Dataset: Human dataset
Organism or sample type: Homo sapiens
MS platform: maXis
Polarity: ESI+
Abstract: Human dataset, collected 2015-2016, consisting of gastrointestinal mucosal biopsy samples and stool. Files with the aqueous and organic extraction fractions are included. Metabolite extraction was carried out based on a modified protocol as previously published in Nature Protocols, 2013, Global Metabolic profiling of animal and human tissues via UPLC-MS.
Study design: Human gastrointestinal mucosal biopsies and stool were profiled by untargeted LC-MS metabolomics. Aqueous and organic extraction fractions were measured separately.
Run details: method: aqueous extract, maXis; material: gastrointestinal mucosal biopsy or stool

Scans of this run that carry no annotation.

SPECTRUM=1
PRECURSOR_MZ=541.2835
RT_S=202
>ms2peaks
110.0713 | 69%
120.0809 | 27%
129.1018 | 55%
141.0673 | 24%
143.1173 | 51%
156.0761 | 100%
171.1115 | 37%
173.1303 | 21%
175.1165 | 24%
185.0929 | 17%
186.0845 | 22%
197.1271 | 22%
198.0852 | 23%
199.1052 | 23%
209.1011 | 29%
215.1392 | 18%
216.0974 | 33%
226.1560 | 17%
227.1117 | 82%
252.0983 | 17%
258.1058 | 23%
271.1063 | 17%
286.1401 | 56%
287.1337 | 32%
326.1822 | 20%
357.1775 | 19%
386.1987 | 20%
442.2591 | 21%
//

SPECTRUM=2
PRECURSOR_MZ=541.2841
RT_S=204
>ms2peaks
110.0705 | 32%
120.0811 | 15%
129.1018 | 14%
141.0646 | 19%
143.1177 | 43%
156.0762 | 100%
157.1327 | 10%
159.0763 | 15%
171.1115 | 49%
186.0866 | 18%
187.0713 | 41%
197.1290 | 18%
209.1036 | 24%
212.1020 | 10%
216.0964 | 36%
226.1179 | 10%
227.1130 | 56%
230.1107 | 9%
240.1358 | 9%
258.1065 | 37%
285.1553 | 13%
286.1375 | 49%
287.1346 | 33%
300.1545 | 12%
311.1690 | 15%
358.1772 | 10%
397.2181 | 13%
511.2628 | 13%
//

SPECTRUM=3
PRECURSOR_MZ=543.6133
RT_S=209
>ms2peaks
127.0501 | 25%
129.1022 | 64%
141.1009 | 13%
143.0804 | 18%
145.0586 | 25%
147.1124 | 17%
161.0895 | 14%
173.0562 | 20%
183.1141 | 13%
185.0910 | 32%
189.0860 | 17%
201.1219 | 30%
213.0864 | 100%
214.0893 | 13%
226.1535 | 85%
227.1536 | 14%
240.1338 | 15%
246.1808 | 22%
284.1248 | 86%
286.1394 | 17%
303.1125 | 31%
306.1471 | 18%
314.1352 | 14%
325.2205 | 17%
355.1982 | 25%
383.1899 | 24%
471.3244 | 49%
472.3289 | 13%
//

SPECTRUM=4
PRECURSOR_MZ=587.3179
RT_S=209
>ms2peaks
102.0540 | 16%
104.0523 | 17%
110.0696 | 26%
115.0847 | 17%
126.0538 | 18%
129.1033 | 41%
130.0670 | 18%
130.0850 | 25%
136.0732 | 50%
156.0115 | 21%
159.0882 | 21%
169.0949 | 17%
180.1216 | 22%
201.0858 | 19%
204.1330 | 17%
207.1096 | 18%
208.1116 | 18%
231.0913 | 17%
244.1306 | 28%
244.1647 | 18%
257.1231 | 19%
272.0859 | 17%
285.0199 | 21%
306.1421 | 18%
307.0012 | 100%
367.1562 | 17%
373.2295 | 18%
558.0148 | 17%
//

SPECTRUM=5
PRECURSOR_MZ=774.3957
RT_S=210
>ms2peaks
110.0714 | 46%
115.0882 | 30%
127.0830 | 30%
129.1058 | 36%
139.0529 | 30%
143.1189 | 35%
156.0080 | 30%
171.1127 | 43%
187.0719 | 37%
187.1077 | 57%
213.0887 | 39%
216.0970 | 45%
227.0986 | 42%
258.1063 | 100%
259.1024 | 36%
286.1725 | 29%
343.1959 | 39%
383.1879 | 47%
384.1499 | 31%
404.2139 | 35%
472.2438 | 30%
525.2591 | 34%
545.2654 | 31%
568.2698 | 56%
657.3163 | 35%
725.9009 | 29%
756.4011 | 45%
774.4035 | 38%
//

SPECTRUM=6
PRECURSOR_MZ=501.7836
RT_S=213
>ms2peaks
118.0857 | 63%
129.1011 | 98%
141.0648 | 67%
143.1177 | 24%
155.1180 | 40%
158.0917 | 44%
159.0753 | 30%
167.1182 | 29%
171.1107 | 30%
183.1473 | 52%
187.0697 | 40%
187.1410 | 21%
189.1222 | 60%
199.0708 | 42%
199.1053 | 23%
200.1746 | 51%
216.0947 | 28%
240.1331 | 27%
242.1140 | 39%
258.1087 | 83%
271.2125 | 33%
282.1723 | 22%
299.2075 | 33%
300.1523 | 22%
371.1904 | 26%
457.2758 | 41%
485.2699 | 100%
486.2734 | 46%
//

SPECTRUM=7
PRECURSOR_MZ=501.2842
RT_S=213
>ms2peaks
118.0866 | 48%
129.1022 | 100%
141.0639 | 39%
143.1170 | 18%
155.1177 | 34%
157.1325 | 24%
158.0912 | 24%
183.1484 | 40%
186.0872 | 19%
187.0709 | 31%
187.1418 | 19%
189.1229 | 34%
197.1276 | 18%
200.1752 | 28%
216.0961 | 43%
223.1090 | 19%
224.1015 | 17%
240.1337 | 29%
242.1136 | 32%
258.1074 | 52%
271.2102 | 19%
286.1371 | 34%
299.2072 | 46%
341.1884 | 32%
368.2277 | 24%
414.2320 | 45%
457.2766 | 23%
485.2685 | 87%
//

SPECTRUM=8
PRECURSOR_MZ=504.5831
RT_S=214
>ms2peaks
102.0548 | 36%
104.0527 | 12%
129.1021 | 100%
130.0891 | 16%
136.0748 | 28%
143.1176 | 16%
156.0761 | 15%
158.0894 | 14%
167.0806 | 15%
171.0758 | 33%
173.0916 | 12%
181.0614 | 24%
197.1636 | 14%
199.0688 | 21%
216.0978 | 19%
217.0846 | 18%
218.1454 | 17%
219.0805 | 40%
227.0658 | 19%
230.1472 | 25%
232.1100 | 12%
245.0765 | 31%
258.1106 | 13%
261.0877 | 19%
310.1766 | 14%
323.1758 | 12%
424.2197 | 22%
485.3025 | 16%
//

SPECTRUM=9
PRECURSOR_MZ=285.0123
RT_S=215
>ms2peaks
92.0468 | 14%
108.0412 | 100%
109.0442 | 8%
130.0125 | 12%
156.0064 | 72%
157.0085 | 4%
//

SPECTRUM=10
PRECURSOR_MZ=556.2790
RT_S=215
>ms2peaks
101.0679 | 28%
102.0524 | 25%
105.0626 | 19%
110.0682 | 48%
129.0986 | 49%
130.0447 | 76%
131.0499 | 18%
136.0703 | 20%
140.0661 | 53%
143.1147 | 25%
147.0711 | 82%
159.0735 | 25%
168.0592 | 18%
185.0873 | 22%
186.1192 | 21%
203.0961 | 100%
204.0995 | 20%
209.1320 | 32%
213.0807 | 21%
216.0913 | 64%
217.1309 | 20%
231.0902 | 56%
231.1154 | 62%
237.1256 | 22%
260.1500 | 17%
309.1077 | 19%
329.1712 | 23%
435.2137 | 17%
//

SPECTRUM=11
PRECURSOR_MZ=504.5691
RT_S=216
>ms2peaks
102.0535 | 19%
112.0830 | 13%
125.0650 | 12%
129.0976 | 100%
130.0821 | 19%
133.0806 | 13%
136.0697 | 30%
147.1086 | 15%
152.1362 | 13%
175.0657 | 12%
185.0867 | 16%
186.1191 | 14%
199.0663 | 20%
212.1340 | 13%
218.1458 | 12%
226.1115 | 15%
227.0553 | 16%
227.0973 | 12%
230.1432 | 18%
233.0900 | 15%
243.1395 | 12%
245.0663 | 23%
247.0627 | 14%
250.1101 | 24%
261.0805 | 14%
310.1647 | 23%
341.1670 | 14%
424.2060 | 22%
//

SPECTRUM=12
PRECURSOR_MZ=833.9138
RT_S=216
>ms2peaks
101.0672 | 12%
129.0979 | 100%
130.0993 | 13%
147.0725 | 14%
183.1409 | 24%
185.0838 | 20%
203.1010 | 12%
213.0799 | 25%
216.1262 | 14%
217.0777 | 13%
226.1124 | 33%
227.0581 | 13%
227.1086 | 13%
231.0883 | 15%
240.1264 | 37%
243.1322 | 12%
244.1183 | 38%
245.1229 | 13%
247.0713 | 14%
258.0938 | 13%
313.1721 | 21%
318.1154 | 13%
344.1166 | 18%
368.1744 | 14%
373.1600 | 12%
398.1911 | 13%
544.1846 | 12%
568.2234 | 14%
//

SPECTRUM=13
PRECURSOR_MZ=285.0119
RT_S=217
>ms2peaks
92.0468 | 16%
108.0414 | 100%
109.0443 | 6%
130.0125 | 13%
156.0064 | 68%
//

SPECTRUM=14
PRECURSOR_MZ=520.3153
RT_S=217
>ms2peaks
89.0570 | 12%
110.0669 | 22%
115.0800 | 10%
120.0771 | 13%
127.0806 | 14%
129.0988 | 55%
130.0976 | 15%
133.0817 | 100%
136.0532 | 11%
136.0715 | 11%
143.1132 | 12%
155.0752 | 11%
159.0884 | 11%
177.1074 | 46%
178.1082 | 24%
185.0881 | 16%
185.1629 | 11%
197.1572 | 11%
199.1001 | 15%
201.1152 | 15%
217.0687 | 13%
244.1569 | 21%
266.1434 | 10%
384.1729 | 11%
416.2207 | 13%
417.2108 | 12%
496.2524 | 12%
503.2896 | 14%
//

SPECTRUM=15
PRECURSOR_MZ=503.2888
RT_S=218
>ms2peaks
110.0674 | 47%
120.0780 | 59%
129.0979 | 100%
132.0964 | 28%
133.0796 | 58%
136.0704 | 36%
144.0639 | 34%
151.0831 | 28%
157.0526 | 30%
166.0912 | 30%
167.1168 | 33%
173.1272 | 41%
177.1056 | 27%
185.0896 | 29%
185.1582 | 34%
187.1375 | 56%
188.0654 | 36%
197.1214 | 29%
209.0876 | 28%
226.1466 | 29%
227.1041 | 40%
235.1109 | 27%
240.1294 | 55%
284.1120 | 42%
301.1776 | 47%
315.1862 | 28%
390.1971 | 34%
467.1790 | 28%
//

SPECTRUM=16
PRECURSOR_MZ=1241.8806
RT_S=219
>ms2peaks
129.1024 | 100%
130.1063 | 28%
147.0789 | 19%
187.0690 | 28%
204.0861 | 21%
226.1214 | 29%
240.1337 | 21%
244.1298 | 23%
274.1080 | 23%
372.1744 | 23%
444.2102 | 17%
489.2954 | 19%
585.2486 | 32%
620.3031 | 26%
763.3856 | 25%
833.5403 | 21%
854.0148 | 17%
937.1733 | 21%
947.4550 | 20%
950.8293 | 17%
1201.6196 | 22%
1209.6812 | 17%
1209.7366 | 18%
1227.3334 | 19%
1236.3682 | 19%
1237.1082 | 24%
1239.4664 | 19%
1241.8782 | 65%
//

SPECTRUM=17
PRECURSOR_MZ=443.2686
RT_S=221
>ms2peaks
110.0716 | 24%
120.0813 | 16%
129.1020 | 100%
130.0855 | 18%
130.1055 | 11%
136.0746 | 18%
140.0702 | 43%
143.1173 | 45%
147.1127 | 23%
157.0977 | 18%
171.1124 | 20%
173.1275 | 25%
184.1083 | 23%
185.0903 | 15%
194.0913 | 18%
195.0856 | 13%
212.1021 | 23%
228.1339 | 25%
235.1175 | 10%
242.1851 | 20%
262.1383 | 31%
294.1442 | 15%
299.2065 | 10%
311.1693 | 16%
327.2016 | 16%
361.2067 | 11%
382.2051 | 20%
432.2415 | 19%
//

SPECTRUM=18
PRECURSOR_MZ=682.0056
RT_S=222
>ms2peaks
110.0714 | 34%
115.0839 | 19%
120.0795 | 19%
129.1020 | 64%
130.0650 | 17%
136.0751 | 18%
155.0809 | 24%
158.0914 | 17%
159.0914 | 100%
160.0936 | 19%
186.1221 | 19%
187.0717 | 18%
187.1467 | 32%
195.1127 | 17%
200.1046 | 34%
209.1001 | 18%
226.1168 | 30%
256.0882 | 21%
269.1244 | 27%
304.1071 | 17%
340.1702 | 16%
342.1859 | 26%
354.7043 | 18%
355.1632 | 29%
500.2590 | 17%
546.2927 | 19%
607.3015 | 16%
653.3132 | 16%
//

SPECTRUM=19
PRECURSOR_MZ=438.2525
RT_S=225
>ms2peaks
110.0723 | 100%
120.0817 | 25%
129.1035 | 89%
141.0643 | 28%
143.1174 | 22%
147.1126 | 11%
157.0961 | 19%
158.0940 | 21%
171.1134 | 31%
171.1508 | 62%
181.0626 | 10%
186.0875 | 37%
187.0724 | 11%
187.0943 | 13%
192.0779 | 21%
199.1454 | 27%
209.1041 | 34%
226.1222 | 13%
228.1343 | 70%
244.1642 | 18%
248.1500 | 12%
257.1270 | 34%
266.1619 | 35%
299.1719 | 19%
310.1779 | 27%
322.1925 | 17%
368.1902 | 11%
370.2099 | 17%
//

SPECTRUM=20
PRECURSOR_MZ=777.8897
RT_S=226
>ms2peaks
112.0405 | 13%
129.1023 | 24%
130.0514 | 11%
133.0612 | 33%
143.1185 | 26%
159.0773 | 17%
171.1133 | 9%
187.0722 | 28%
187.1087 | 8%
189.0891 | 14%
199.0725 | 8%
201.0861 | 12%
215.1032 | 13%
217.0825 | 15%
227.0668 | 100%
228.0705 | 11%
244.0936 | 23%
245.0779 | 37%
258.1080 | 11%
262.1052 | 13%
286.1049 | 14%
286.1412 | 9%
288.1199 | 40%
316.1153 | 96%
317.1179 | 17%
341.1474 | 10%
387.1536 | 49%
388.1549 | 16%
//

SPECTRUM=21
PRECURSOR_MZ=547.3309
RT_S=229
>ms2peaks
104.0522 | 18%
120.0810 | 33%
129.1024 | 100%
131.0818 | 13%
133.0851 | 44%
136.0740 | 29%
139.0869 | 12%
159.0762 | 15%
167.1173 | 12%
169.0963 | 18%
169.1328 | 19%
172.0779 | 16%
173.1272 | 15%
177.1100 | 39%
184.1054 | 12%
185.1263 | 13%
187.0702 | 13%
187.1458 | 21%
197.1269 | 22%
199.1070 | 15%
203.1003 | 17%
207.1098 | 30%
209.0898 | 14%
212.1405 | 13%
213.0855 | 31%
226.1171 | 18%
231.0985 | 16%
244.1284 | 18%
//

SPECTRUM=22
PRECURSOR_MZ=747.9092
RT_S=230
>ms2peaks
110.0697 | 35%
116.0691 | 29%
129.1024 | 71%
141.1045 | 28%
153.1021 | 31%
164.1192 | 35%
166.0596 | 79%
171.1113 | 30%
172.0614 | 27%
173.1296 | 31%
187.0662 | 35%
209.1421 | 34%
220.1048 | 28%
226.1543 | 36%
227.0600 | 27%
227.1013 | 38%
237.1345 | 100%
245.0747 | 30%
258.1451 | 34%
259.0903 | 28%
330.1282 | 31%
350.2162 | 63%
352.1996 | 39%
451.2604 | 29%
539.8330 | 30%
719.8644 | 29%
741.3692 | 30%
743.3748 | 29%
//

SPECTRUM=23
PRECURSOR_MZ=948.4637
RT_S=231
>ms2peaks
129.1022 | 12%
133.0605 | 8%
143.1155 | 5%
159.0761 | 5%
169.0968 | 7%
187.0720 | 9%
189.0857 | 6%
217.0795 | 7%
227.0652 | 37%
228.0671 | 4%
245.0757 | 30%
258.1070 | 11%
286.1006 | 6%
288.1175 | 18%
301.1509 | 15%
316.1135 | 100%
317.1154 | 14%
318.1188 | 4%
369.1386 | 8%
387.1497 | 62%
388.1525 | 14%
486.2197 | 11%
487.2176 | 4%
502.1768 | 5%
//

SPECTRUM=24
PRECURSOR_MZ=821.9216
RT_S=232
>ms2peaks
102.0553 | 17%
115.0846 | 18%
120.0831 | 13%
129.1021 | 67%
130.0504 | 28%
130.1049 | 13%
147.0768 | 100%
159.0780 | 18%
185.0976 | 13%
186.1193 | 13%
187.0687 | 14%
203.0637 | 14%
213.0854 | 20%
226.1175 | 34%
244.1273 | 31%
260.1578 | 30%
297.1535 | 14%
317.1075 | 16%
317.1788 | 34%
318.1125 | 12%
334.1389 | 33%
428.1412 | 18%
430.2638 | 17%
445.1643 | 28%
530.1867 | 13%
557.2468 | 13%
558.2529 | 25%
686.3079 | 17%
//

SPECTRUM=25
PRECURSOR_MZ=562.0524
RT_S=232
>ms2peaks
110.0703 | 22%
120.0797 | 29%
127.0857 | 28%
129.1016 | 100%
130.0844 | 22%
136.0616 | 42%
136.0651 | 24%
147.1136 | 31%
155.0804 | 51%
169.1331 | 61%
173.1287 | 27%
184.1097 | 27%
185.0898 | 38%
186.1234 | 44%
197.1276 | 46%
199.1053 | 32%
201.1226 | 36%
217.0794 | 28%
226.1542 | 25%
244.1623 | 46%
258.1408 | 30%
288.1472 | 26%
313.2069 | 22%
413.2033 | 23%
414.2074 | 25%
492.2844 | 33%
516.2612 | 37%
517.2570 | 26%
//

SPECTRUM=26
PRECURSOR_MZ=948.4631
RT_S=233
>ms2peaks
129.1012 | 23%
130.0480 | 11%
144.0667 | 8%
169.0938 | 12%
187.0681 | 13%
189.0896 | 9%
217.0842 | 11%
227.0653 | 52%
228.0708 | 8%
240.1373 | 9%
245.0765 | 22%
246.0811 | 8%
258.1053 | 10%
259.0904 | 10%
270.1129 | 9%
286.1061 | 13%
286.1385 | 10%
288.1187 | 28%
301.1516 | 18%
316.1122 | 100%
317.1144 | 14%
372.1883 | 10%
387.1501 | 43%
388.1551 | 14%
700.3232 | 7%
709.3727 | 9%
718.3204 | 8%
944.4047 | 8%
//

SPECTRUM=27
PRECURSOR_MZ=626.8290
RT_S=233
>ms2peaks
110.0699 | 8%
115.0834 | 9%
129.1012 | 26%
157.0948 | 7%
158.0895 | 8%
159.0934 | 11%
181.0935 | 8%
195.0859 | 11%
198.0853 | 7%
199.1106 | 8%
201.1205 | 7%
225.0970 | 7%
235.1146 | 8%
237.1220 | 21%
238.1285 | 7%
240.1295 | 8%
265.1165 | 14%
290.1184 | 8%
312.1252 | 9%
334.1346 | 12%
352.1458 | 9%
539.9949 | 12%
542.0085 | 8%
543.0109 | 7%
560.0151 | 8%
623.0280 | 52%
624.0334 | 100%
625.0363 | 17%
//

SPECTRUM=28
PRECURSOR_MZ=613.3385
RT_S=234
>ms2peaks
110.0679 | 1%
112.0864 | 1%
115.0898 | 1%
116.0706 | 1%
129.1020 | 2%
136.0751 | 1%
147.0743 | 1%
155.0833 | 1%
161.0903 | 1%
173.0892 | 1%
173.1265 | 2%
187.1040 | 1%
195.0833 | 2%
197.1646 | 1%
201.1220 | 1%
265.1300 | 1%
267.1083 | 1%
270.1084 | 1%
292.1555 | 1%
298.1415 | 1%
323.1824 | 1%
326.1462 | 1%
341.1732 | 1%
350.2130 | 1%
523.7618 | 1%
524.2609 | 1%
524.7612 | 1%
613.3399 | 100%
//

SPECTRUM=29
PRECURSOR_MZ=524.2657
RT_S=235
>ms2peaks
101.0715 | 20%
110.0721 | 100%
120.0796 | 66%
129.1015 | 74%
136.0737 | 65%
147.1133 | 32%
155.0820 | 19%
159.1124 | 19%
166.0614 | 19%
167.0929 | 18%
167.1148 | 17%
176.1161 | 17%
185.0927 | 19%
195.0863 | 31%
197.1232 | 18%
201.1231 | 28%
209.1378 | 36%
213.0868 | 30%
228.1305 | 25%
229.1149 | 17%
235.0843 | 17%
235.1186 | 43%
237.1241 | 48%
244.1646 | 19%
257.1373 | 16%
282.1172 | 18%
347.1764 | 24%
348.1856 | 17%
//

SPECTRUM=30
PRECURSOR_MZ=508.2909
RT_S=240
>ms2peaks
120.0785 | 22%
127.0852 | 29%
129.1020 | 100%
132.1014 | 24%
136.0727 | 49%
143.1206 | 22%
155.0811 | 29%
156.0776 | 33%
156.1205 | 20%
159.0892 | 30%
183.1463 | 19%
185.0930 | 19%
187.0740 | 19%
187.1080 | 22%
198.0867 | 19%
203.1373 | 46%
213.0851 | 26%
216.0992 | 42%
219.0782 | 19%
227.1111 | 32%
229.1143 | 20%
258.1045 | 22%
287.1332 | 22%
337.1974 | 23%
341.1435 | 22%
397.2302 | 26%
442.2525 | 20%
485.2718 | 20%
//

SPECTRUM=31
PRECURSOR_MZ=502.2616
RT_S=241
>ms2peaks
104.0532 | 12%
110.0703 | 14%
120.0800 | 33%
129.1022 | 100%
130.1057 | 12%
131.0826 | 13%
136.0759 | 12%
141.1021 | 18%
147.1129 | 19%
159.0817 | 13%
169.1338 | 16%
185.0936 | 23%
187.0714 | 30%
199.1055 | 11%
200.1378 | 18%
201.1211 | 10%
207.1132 | 32%
209.0897 | 25%
213.0856 | 62%
215.1400 | 18%
219.0799 | 11%
226.1173 | 54%
227.1002 | 16%
244.1296 | 15%
247.0727 | 19%
313.2185 | 15%
341.1782 | 12%
388.2936 | 14%
//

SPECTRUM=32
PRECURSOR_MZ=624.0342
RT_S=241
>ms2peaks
477.9883 | 5%
540.0048 | 12%
558.0157 | 4%
622.0289 | 100%
//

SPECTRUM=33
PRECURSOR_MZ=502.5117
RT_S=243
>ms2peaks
104.0528 | 16%
110.0720 | 21%
120.0806 | 44%
129.1024 | 100%
130.1037 | 22%
136.0718 | 19%
169.1337 | 16%
170.0431 | 15%
185.0908 | 35%
187.1092 | 23%
188.0731 | 15%
197.1264 | 23%
197.1645 | 18%
200.1362 | 24%
201.1240 | 14%
207.1131 | 26%
209.0931 | 17%
213.0835 | 38%
214.0873 | 15%
215.1381 | 15%
225.1709 | 21%
226.1158 | 43%
226.1523 | 28%
229.1103 | 18%
244.1300 | 18%
258.1058 | 15%
270.1852 | 18%
355.1974 | 14%
//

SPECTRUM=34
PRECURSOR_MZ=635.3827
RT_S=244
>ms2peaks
104.0524 | 13%
110.0710 | 17%
120.0798 | 19%
129.1020 | 31%
131.0723 | 13%
133.0862 | 100%
134.0879 | 13%
136.0752 | 22%
145.0943 | 13%
147.0499 | 14%
171.1090 | 18%
175.0979 | 14%
177.1112 | 54%
185.0942 | 13%
197.1361 | 15%
200.1342 | 18%
202.1301 | 12%
210.1029 | 12%
213.0834 | 20%
213.1597 | 13%
221.1364 | 16%
223.1610 | 12%
237.1193 | 15%
329.1896 | 13%
355.1531 | 14%
387.2067 | 13%
507.3140 | 12%
513.3163 | 12%
//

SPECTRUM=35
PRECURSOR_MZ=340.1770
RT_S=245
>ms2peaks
118.0455 | 56%
121.0818 | 67%
126.0442 | 65%
136.9293 | 65%
139.9991 | 56%
142.0931 | 80%
144.0761 | 62%
157.0190 | 70%
157.1112 | 66%
161.0700 | 70%
163.0304 | 73%
171.1473 | 100%
181.0327 | 66%
203.1176 | 75%
214.0807 | 66%
221.0941 | 74%
233.8401 | 66%
238.1119 | 80%
251.0809 | 80%
259.1191 | 66%
272.1286 | 83%
278.1193 | 71%
280.9375 | 62%
290.1643 | 57%
315.2285 | 70%
337.1389 | 80%
337.6726 | 67%
338.1710 | 81%
//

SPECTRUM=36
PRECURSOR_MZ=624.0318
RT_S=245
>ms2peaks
477.9875 | 5%
540.0044 | 13%
558.0145 | 4%
622.0286 | 100%
//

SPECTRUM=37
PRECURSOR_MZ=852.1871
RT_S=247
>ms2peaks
110.0718 | 87%
120.0806 | 43%
129.1009 | 49%
136.0751 | 31%
156.0764 | 82%
160.0926 | 23%
166.0601 | 24%
187.0730 | 22%
193.0986 | 18%
195.0823 | 18%
201.1237 | 21%
209.1053 | 29%
216.0994 | 21%
226.1198 | 25%
227.1115 | 49%
229.1156 | 22%
235.1174 | 67%
237.1221 | 100%
238.1244 | 31%
247.1066 | 19%
265.1165 | 100%
266.1233 | 22%
382.1866 | 21%
383.1640 | 19%
400.1494 | 24%
448.2373 | 18%
605.3319 | 19%
786.4020 | 23%
//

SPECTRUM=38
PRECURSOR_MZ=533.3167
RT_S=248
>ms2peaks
110.0705 | 16%
112.0905 | 23%
116.0733 | 16%
120.0798 | 33%
129.1015 | 81%
130.1047 | 15%
136.0758 | 22%
141.1018 | 39%
143.0817 | 14%
155.0797 | 18%
159.0882 | 19%
169.1297 | 14%
175.1182 | 21%
186.1241 | 15%
187.1057 | 19%
198.0838 | 20%
199.1028 | 17%
201.1234 | 100%
213.0857 | 23%
214.1232 | 14%
216.1418 | 14%
217.1307 | 15%
228.1394 | 17%
237.1313 | 19%
240.1323 | 17%
298.1382 | 16%
316.1503 | 16%
344.1408 | 21%
//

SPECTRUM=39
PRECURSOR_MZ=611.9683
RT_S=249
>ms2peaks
101.0706 | 5%
110.0715 | 34%
120.0805 | 20%
129.1019 | 7%
130.0857 | 7%
136.0753 | 20%
147.1122 | 9%
166.0600 | 11%
174.0896 | 5%
192.1014 | 11%
200.1014 | 6%
207.1229 | 10%
235.1182 | 30%
236.1213 | 5%
237.1227 | 100%
238.1258 | 13%
246.1796 | 5%
257.1391 | 5%
265.1176 | 24%
285.1330 | 8%
363.6964 | 4%
382.1839 | 6%
400.1609 | 7%
497.2135 | 5%
589.3295 | 8%
//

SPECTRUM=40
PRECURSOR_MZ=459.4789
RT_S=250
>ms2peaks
110.0713 | 100%
111.0737 | 8%
119.0495 | 7%
120.0806 | 49%
129.1012 | 10%
130.0862 | 10%
136.0755 | 69%
137.0785 | 7%
138.0656 | 6%
147.1127 | 11%
162.1015 | 9%
166.0605 | 20%
174.0912 | 10%
192.1004 | 12%
195.0875 | 13%
200.1017 | 6%
207.1230 | 16%
212.1175 | 8%
225.0971 | 9%
235.1177 | 35%
237.1226 | 35%
257.1374 | 13%
264.1073 | 6%
282.1190 | 6%
283.1436 | 9%
285.1332 | 10%
382.1485 | 10%
400.1597 | 10%
//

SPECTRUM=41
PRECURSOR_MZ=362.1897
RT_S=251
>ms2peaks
100.0376 | 27%
129.0344 | 32%
129.1202 | 30%
133.0842 | 39%
139.0857 | 26%
144.0761 | 37%
155.1144 | 26%
160.0172 | 27%
160.9136 | 28%
168.9931 | 28%
178.1318 | 34%
181.0446 | 28%
189.0410 | 43%
193.1353 | 28%
205.0969 | 27%
207.0531 | 45%
229.1353 | 29%
230.0891 | 30%
233.0670 | 32%
237.2385 | 28%
243.8606 | 26%
249.0751 | 26%
271.1195 | 28%
331.1639 | 30%
338.1799 | 30%
359.6860 | 28%
360.1776 | 40%
362.1884 | 100%
//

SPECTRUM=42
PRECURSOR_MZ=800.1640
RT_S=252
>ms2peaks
110.0708 | 35%
120.0810 | 9%
129.1016 | 21%
136.0738 | 15%
143.1182 | 10%
156.0759 | 9%
158.0919 | 11%
166.0608 | 16%
171.1151 | 7%
181.0588 | 7%
186.0878 | 18%
187.0695 | 7%
189.1228 | 15%
195.0843 | 9%
215.1373 | 11%
216.0983 | 10%
231.1133 | 9%
235.1170 | 27%
237.1225 | 100%
238.1268 | 10%
242.1134 | 7%
265.1160 | 60%
266.1186 | 12%
382.1823 | 8%
412.1865 | 10%
657.3509 | 8%
794.4164 | 8%
797.0751 | 6%
//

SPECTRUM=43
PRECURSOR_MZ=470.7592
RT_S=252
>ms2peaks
103.0534 | 6%
120.0807 | 100%
121.0846 | 7%
129.1019 | 16%
130.0862 | 8%
147.1129 | 12%
171.1113 | 12%
181.0966 | 10%
183.1108 | 5%
187.1062 | 5%
199.1069 | 7%
207.1120 | 14%
230.1508 | 7%
233.1640 | 23%
245.1295 | 4%
248.1604 | 23%
249.1604 | 4%
261.1574 | 6%
264.1359 | 5%
282.1436 | 15%
330.1776 | 6%
331.1987 | 6%
349.2083 | 12%
359.1904 | 8%
360.1880 | 4%
428.2488 | 6%
446.2595 | 20%
447.2620 | 7%
//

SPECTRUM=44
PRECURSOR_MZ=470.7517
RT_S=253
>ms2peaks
103.0517 | 8%
110.0701 | 7%
120.0787 | 100%
121.0816 | 12%
127.0847 | 5%
129.1000 | 10%
130.0838 | 8%
147.1105 | 17%
171.1080 | 8%
181.0935 | 15%
185.0883 | 7%
187.1047 | 10%
187.1414 | 5%
199.1037 | 8%
207.1078 | 12%
230.1467 | 7%
233.1599 | 24%
234.1636 | 5%
248.1549 | 21%
264.1315 | 5%
274.1798 | 6%
282.1376 | 12%
318.1586 | 5%
331.1943 | 7%
349.2013 | 16%
359.1897 | 6%
446.2510 | 26%
447.2554 | 5%
//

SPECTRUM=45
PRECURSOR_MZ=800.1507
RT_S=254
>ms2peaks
110.0684 | 34%
115.0850 | 21%
120.0758 | 30%
129.0992 | 68%
136.0714 | 21%
155.0796 | 29%
159.0916 | 21%
175.1180 | 21%
185.0869 | 25%
186.0857 | 19%
187.1063 | 19%
217.1345 | 20%
228.1002 | 19%
235.1154 | 25%
237.1175 | 100%
238.1137 | 23%
240.1266 | 19%
265.1113 | 49%
268.1273 | 22%
353.1818 | 19%
469.2895 | 19%
508.2838 | 21%
517.2290 | 24%
572.2849 | 19%
577.7833 | 20%
742.3287 | 22%
742.3650 | 20%
783.9174 | 19%
//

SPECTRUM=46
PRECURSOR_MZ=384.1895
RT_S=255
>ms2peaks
70.9477 | 19%
100.9808 | 20%
113.0336 | 18%
114.0502 | 16%
133.0784 | 66%
137.9860 | 18%
140.9910 | 24%
147.0738 | 17%
159.0741 | 19%
161.0569 | 17%
167.0293 | 16%
177.1052 | 28%
184.0315 | 17%
185.1198 | 23%
190.0747 | 16%
213.1902 | 17%
215.1001 | 16%
221.1309 | 16%
233.0651 | 21%
260.1800 | 18%
271.1111 | 16%
313.1877 | 16%
343.6588 | 16%
359.6826 | 16%
381.1925 | 16%
381.6840 | 43%
382.2006 | 21%
384.1908 | 100%
//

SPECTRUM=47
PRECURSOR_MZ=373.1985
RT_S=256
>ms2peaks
72.9507 | 24%
102.0634 | 82%
118.0652 | 24%
120.0715 | 24%
122.0552 | 27%
123.0542 | 25%
124.0794 | 24%
133.0795 | 100%
144.0709 | 29%
155.1051 | 24%
165.9777 | 26%
166.0955 | 29%
177.1017 | 31%
193.0293 | 25%
213.0770 | 41%
239.1878 | 27%
243.1606 | 29%
244.8217 | 25%
253.0350 | 24%
287.1522 | 26%
294.1158 | 25%
297.9683 | 24%
313.1862 | 31%
316.9352 | 25%
331.1613 | 28%
331.9503 | 26%
333.6655 | 26%
337.9893 | 24%
//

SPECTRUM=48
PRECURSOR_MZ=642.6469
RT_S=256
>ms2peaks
101.0667 | 31%
110.0668 | 95%
120.0776 | 61%
121.0777 | 29%
129.0973 | 100%
130.0459 | 33%
136.0694 | 40%
155.0771 | 38%
169.0923 | 28%
173.1209 | 30%
175.1102 | 61%
185.0462 | 28%
186.0840 | 41%
192.0924 | 34%
201.1166 | 28%
207.1102 | 48%
215.0964 | 29%
229.1447 | 39%
231.1136 | 28%
235.1083 | 63%
237.1163 | 78%
244.1550 | 33%
285.1392 | 42%
310.1708 | 32%
423.2095 | 29%
496.1811 | 30%
552.2183 | 28%
603.3119 | 30%
//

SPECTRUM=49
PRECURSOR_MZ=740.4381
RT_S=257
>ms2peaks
110.0666 | 7%
129.0990 | 4%
131.0654 | 10%
133.0812 | 100%
134.0834 | 9%
173.0887 | 4%
175.0904 | 10%
177.1061 | 46%
178.1108 | 6%
195.1033 | 4%
221.1291 | 10%
265.1552 | 8%
309.1765 | 6%
353.1992 | 4%
397.2302 | 4%
441.2560 | 6%
723.4107 | 19%
724.4115 | 7%
740.4398 | 9%
//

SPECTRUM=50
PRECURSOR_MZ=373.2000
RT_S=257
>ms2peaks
105.0073 | 15%
120.0761 | 18%
124.0732 | 14%
129.0975 | 22%
131.0609 | 19%
133.0807 | 100%
144.0696 | 16%
166.0808 | 16%
177.1082 | 34%
179.1143 | 18%
181.0990 | 14%
194.0113 | 16%
219.1132 | 16%
221.1337 | 19%
252.1036 | 15%
261.1069 | 19%
265.9384 | 23%
270.1005 | 15%
270.9644 | 15%
288.0642 | 15%
297.9818 | 16%
313.9316 | 19%
349.1793 | 17%
//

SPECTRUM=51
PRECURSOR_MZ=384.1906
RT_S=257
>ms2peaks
110.0663 | 10%
111.0392 | 12%
129.0506 | 8%
130.0415 | 12%
133.0807 | 20%
135.0923 | 7%
141.0644 | 8%
144.0710 | 8%
177.1031 | 19%
209.1208 | 9%
218.0914 | 9%
226.0832 | 7%
227.0497 | 9%
227.9610 | 8%
233.1614 | 8%
234.0649 | 12%
245.0652 | 18%
261.1272 | 12%
269.1376 | 8%
274.1105 | 7%
287.1338 | 10%
331.6504 | 8%
359.1558 | 8%
359.6682 | 7%
381.1833 | 7%
381.6841 | 18%
382.1819 | 17%
384.1907 | 100%
//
